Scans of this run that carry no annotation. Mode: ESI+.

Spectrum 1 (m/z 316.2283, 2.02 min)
171.0988=100
193.1380=4
216.1230=4
314.2170=4
255.1852=3
122.0278=3
149.0594=3
184.1682=3
105.0334=3
102.0877=3
253.9861=3
123.1139=3

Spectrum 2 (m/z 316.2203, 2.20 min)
171.0982=100
102.0920=97
149.0581=60
123.1164=51
105.0331=35
115.0398=28
216.1235=24
124.1188=19
216.0644=18
263.0869=18
269.0703=18
215.9796=17
111.9849=16
133.0529=16

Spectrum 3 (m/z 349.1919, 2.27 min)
264.8927=100
287.8993=100
295.7480=92
177.1195=83
329.2869=79
347.1621=75

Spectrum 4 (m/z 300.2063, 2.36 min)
257.2455=100
258.2477=55
239.2383=48
193.1389=32
275.2581=28
149.1321=26
216.1229=21
240.2417=20
169.1011=15
257.0401=14
123.1159=14
103.0718=13
143.0897=13
149.0471=13

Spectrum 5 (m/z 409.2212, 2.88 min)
247.0841=100
265.0924=33
363.1981=16
175.0607=15
111.0118=13
149.0506=12
219.0892=11
248.0865=11
266.0989=9
259.0617=8
131.0185=8
160.0187=8
167.0569=8
389.3086=8

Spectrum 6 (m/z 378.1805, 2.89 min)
235.0621=100
334.1426=51
217.0521=47
335.1459=38
147.0104=34
218.0588=28
376.1714=23
173.0252=19
208.0364=19
116.9651=18
100.9667=17
132.9577=17
189.0173=17
126.9812=16

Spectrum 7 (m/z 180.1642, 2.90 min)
163.1324=100
107.0698=58
154.0742=38
164.1347=16
163.0260=16
128.0592=13
126.0442=11
145.0140=10
153.0646=10
101.0968=9
175.0614=9
119.0536=7
157.0574=6
145.1188=6

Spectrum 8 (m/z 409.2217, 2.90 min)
247.0847=100
265.0944=39
131.0388=29
363.1975=18
193.0735=14
129.0226=13
407.1494=13
248.0893=13
149.0476=12
201.0782=11
219.0916=10
111.0079=9
175.0619=9
333.9209=7

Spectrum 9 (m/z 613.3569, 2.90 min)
610.3899=100
581.0809=96
435.1873=92
558.6003=92
314.0197=88
532.1605=88
106.9966=80
242.8842=80
244.1438=80
490.1242=80
506.2229=80
501.0250=76
536.1074=76

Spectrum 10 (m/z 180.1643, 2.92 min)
163.1320=100
107.0692=56
154.0752=31
164.1359=21
163.0278=13
126.0450=11
175.0602=11
157.0486=9
141.0677=8
153.0657=8
101.0961=7
145.0158=6
128.0724=6
135.0683=6

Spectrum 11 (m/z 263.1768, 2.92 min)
182.1057=100
235.0607=19
232.0384=15
219.0912=14
193.0736=13
163.0264=13
157.0599=12
261.1280=12
191.0356=10
135.9500=9
201.0821=9
184.1169=8
167.0568=8
183.1091=8

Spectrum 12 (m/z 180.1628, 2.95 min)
163.1319=100
107.0700=44
164.1351=15
154.0755=14
169.0945=8
108.0744=7
101.0945=6
96.9394=4
126.0488=4
147.0344=4
89.0611=4
160.0639=4
128.0576=4
141.0645=4

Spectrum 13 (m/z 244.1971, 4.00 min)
226.1798=100
180.1734=27
208.1684=25
198.1847=18
227.1826=17
163.1446=12
181.1584=11
121.1014=9
97.1020=7
198.1322=6
209.1475=6
97.9915=6
135.1145=6
113.0583=5

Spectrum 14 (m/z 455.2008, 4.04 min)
414.0302=100
264.0746=85
310.9201=85
393.1745=85
135.1168=82
142.9767=82
189.0951=78
271.0207=78
273.9514=78
170.8989=74
309.1418=74
362.0914=74
415.2893=74
227.1161=70

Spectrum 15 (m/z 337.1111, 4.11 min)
335.2340=100
297.0626=76
254.9790=73
284.0533=63
215.0196=59
291.8871=59
138.0935=56
261.2201=56
185.1085=54
335.2085=54
314.0540=51
297.1174=49
195.9472=46
216.0265=46

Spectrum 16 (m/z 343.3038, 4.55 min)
240.2315=100
241.2339=20
163.0737=18
105.0317=4
173.0932=3
222.9301=3
240.9515=3
286.2688=3
109.1045=2
341.3403=2
106.0383=2
183.1729=2
199.0684=2
243.9140=2

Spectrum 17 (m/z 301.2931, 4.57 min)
240.2327=100
241.2337=24
179.0909=10
245.0705=8
181.0786=8
234.9043=7
258.2435=7
97.9896=7
283.2796=7
242.0670=7
123.0469=6
167.9077=6
185.1165=6
283.1826=6

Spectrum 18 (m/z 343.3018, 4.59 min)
240.2320=100
163.0753=27
241.2321=11
291.8633=7
105.0329=7
241.2759=7
158.9594=6
167.1075=6
164.0759=6
107.0378=6
245.2294=6
252.0509=6
341.2634=6
105.0381=5

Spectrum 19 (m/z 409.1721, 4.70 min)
357.2426=100
247.9673=96
324.2626=88
328.8614=73
290.8808=69

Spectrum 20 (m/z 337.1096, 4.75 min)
245.1577=100
321.2018=80
151.0979=76
153.0938=76
267.1171=76
335.2255=68

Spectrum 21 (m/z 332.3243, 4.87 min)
149.0574=100
270.2835=49
105.0336=42
230.9356=37
150.0661=34
256.0914=34
297.2408=34
185.0166=33
313.2137=33
286.1346=31
120.8842=28
262.9098=28

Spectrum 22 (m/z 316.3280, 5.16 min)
149.0609=100
110.9712=46
193.0388=43
105.0423=38
107.0913=38
232.9340=36
245.1030=34
314.3037=23

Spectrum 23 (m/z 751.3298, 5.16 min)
437.1945=100
438.1961=39
439.1945=19
337.0959=9
120.0855=7
204.0699=7
220.9903=7
419.0662=7
440.2093=7
145.0981=6
516.1350=6
303.1247=6
461.0399=6

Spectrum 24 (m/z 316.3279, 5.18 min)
149.0575=100
219.0498=39
268.8944=38
256.1487=34
282.0898=34
299.2666=34
165.0348=31
274.9661=31

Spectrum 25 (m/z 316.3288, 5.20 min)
149.0554=100
105.0319=43
293.1315=36
250.8844=34
265.1452=34
292.1418=34
150.0634=25

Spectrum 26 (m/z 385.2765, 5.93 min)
196.0932=100
138.0858=54
197.0981=16
196.8695=15

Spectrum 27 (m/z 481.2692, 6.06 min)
479.2330=100
316.6648=54
247.1451=50
395.1466=48
397.2146=48
405.2230=46
142.0599=43
192.1120=43
369.1325=43
371.2785=41
393.1832=41
423.1629=41

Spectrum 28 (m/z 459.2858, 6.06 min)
191.1057=100
309.2075=34
135.0802=22
173.0983=19
323.1633=16
107.0491=14
252.1153=13
133.0636=11
192.1073=10
177.0749=8
280.9726=8
193.1080=8
222.0993=8
310.2095=8

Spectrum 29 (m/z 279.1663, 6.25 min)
149.0237=100
167.0335=13
150.0271=11
121.0291=8
151.0304=8
231.9397=8
254.9218=7
152.9462=7
191.9023=7
174.9013=6
236.9428=6
213.9180=5

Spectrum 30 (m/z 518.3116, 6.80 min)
321.1719=100
177.0904=21
322.1791=16
145.0668=12
254.1352=10
123.0513=10
478.0907=10
118.0678=9
417.0416=9
453.7560=9
105.0322=9
161.0996=9
162.1005=9
297.0213=9

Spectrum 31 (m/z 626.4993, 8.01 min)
581.4743=100
372.1026=73
429.3857=60
351.9571=50
399.2043=50
221.1353=48
285.8391=48
517.8715=48
423.8466=40
582.4687=38
371.2323=35
581.4307=33

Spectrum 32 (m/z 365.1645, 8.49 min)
349.2539=100
226.9559=74

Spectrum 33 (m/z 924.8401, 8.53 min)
922.0129=100
923.0061=29
605.5505=17
789.9977=14
411.9408=13
321.9264=13
603.5359=13
677.9791=12
565.9668=11
606.5606=9
657.9669=9
229.9229=8
247.9344=8
319.9284=7

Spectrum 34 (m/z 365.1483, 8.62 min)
107.9675=100
149.0206=100
98.9604=95
128.9718=95
158.9622=86
243.0969=86

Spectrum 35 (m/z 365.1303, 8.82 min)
365.1348=100
98.0685=7
214.9701=6

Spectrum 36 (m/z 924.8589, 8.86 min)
922.0099=100
789.9928=41
923.0139=37
605.5503=31
677.9747=24
603.5343=21
606.5493=17
453.9441=14
565.9653=13
321.9310=12
545.9570=12
433.9459=12
339.9411=11
887.8140=10

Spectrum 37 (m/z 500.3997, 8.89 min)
175.0158=100
315.1706=24
176.0172=16
455.3268=12
107.9670=10
437.9592=10
347.9025=9
177.0851=9
214.9758=9
262.1300=8
395.2172=8
277.9310=8
307.1768=8
311.2216=8

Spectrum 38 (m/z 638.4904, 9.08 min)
636.4949=100
635.4929=82
635.9849=60
626.9777=48
636.9856=42
627.4795=38
116.1145=27
321.0738=27
381.3829=27
445.2921=27
151.1152=26
473.7798=26
301.2234=25
359.2579=25

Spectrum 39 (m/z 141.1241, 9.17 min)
112.0875=100
113.0917=44
121.0394=31

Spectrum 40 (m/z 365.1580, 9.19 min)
167.1768=100
192.9420=88
300.9092=88
347.3207=83
107.9695=79
363.3107=79

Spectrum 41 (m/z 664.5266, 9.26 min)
657.0032=100
655.9968=85
656.5133=52
327.7703=42
121.0658=40
177.1356=40
644.7825=39
662.5986=39
298.7443=37
492.7828=37
159.1375=35
174.1548=35
510.9001=35
658.9781=35

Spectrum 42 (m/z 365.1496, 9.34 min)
107.9655=100
243.0998=92
151.0932=55
347.2840=55
192.9422=53
256.9258=53
115.1056=50
127.1495=50
158.9670=50
319.2809=50
347.3099=50
165.0780=45

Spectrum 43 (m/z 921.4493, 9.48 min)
605.5518=100
603.5330=73
265.2571=45
921.4457=36
604.5356=35
905.8312=35
606.5693=34
107.9695=29
286.0134=29
887.7951=29
667.3556=27
349.2687=26
320.8848=24
355.0816=24

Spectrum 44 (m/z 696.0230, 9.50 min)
693.5327=100
694.0341=89
173.1525=24
115.1104=16
270.2194=11
687.9774=10
117.0918=9
294.3102=9
480.8723=9
688.0405=9
291.2227=9
298.7368=9
327.7553=9
694.4481=9

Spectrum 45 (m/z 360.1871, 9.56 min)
163.0742=100
105.0332=18
107.9648=16
164.0865=11
106.0425=9
158.9695=9
166.0580=9
175.0934=8
199.0907=8
115.0714=8
156.0849=8

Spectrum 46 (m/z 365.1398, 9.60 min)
365.1353=100
192.9420=8
184.8894=7
228.9578=5
252.8754=4
107.9667=4
123.9395=4
134.0951=4
129.9875=4
149.1055=4
165.0781=4
141.1123=3
243.0967=3
347.3112=2

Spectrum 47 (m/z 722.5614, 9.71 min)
233.1737=100
718.7497=92
173.1506=79
453.3369=77
715.0447=69
486.6755=65
503.3690=56
719.5548=56
299.7448=52
715.5765=52
717.6042=52
166.1246=50
139.1492=48
291.2115=48

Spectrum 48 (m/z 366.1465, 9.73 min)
119.0887=100
142.9364=84
184.8921=84
364.1942=84
297.1447=76
129.9873=60

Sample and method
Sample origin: Homo sapiens
Mass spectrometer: maXis
Study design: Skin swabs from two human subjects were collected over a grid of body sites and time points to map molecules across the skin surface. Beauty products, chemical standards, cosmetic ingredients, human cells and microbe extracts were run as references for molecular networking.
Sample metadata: material: skin swab
Data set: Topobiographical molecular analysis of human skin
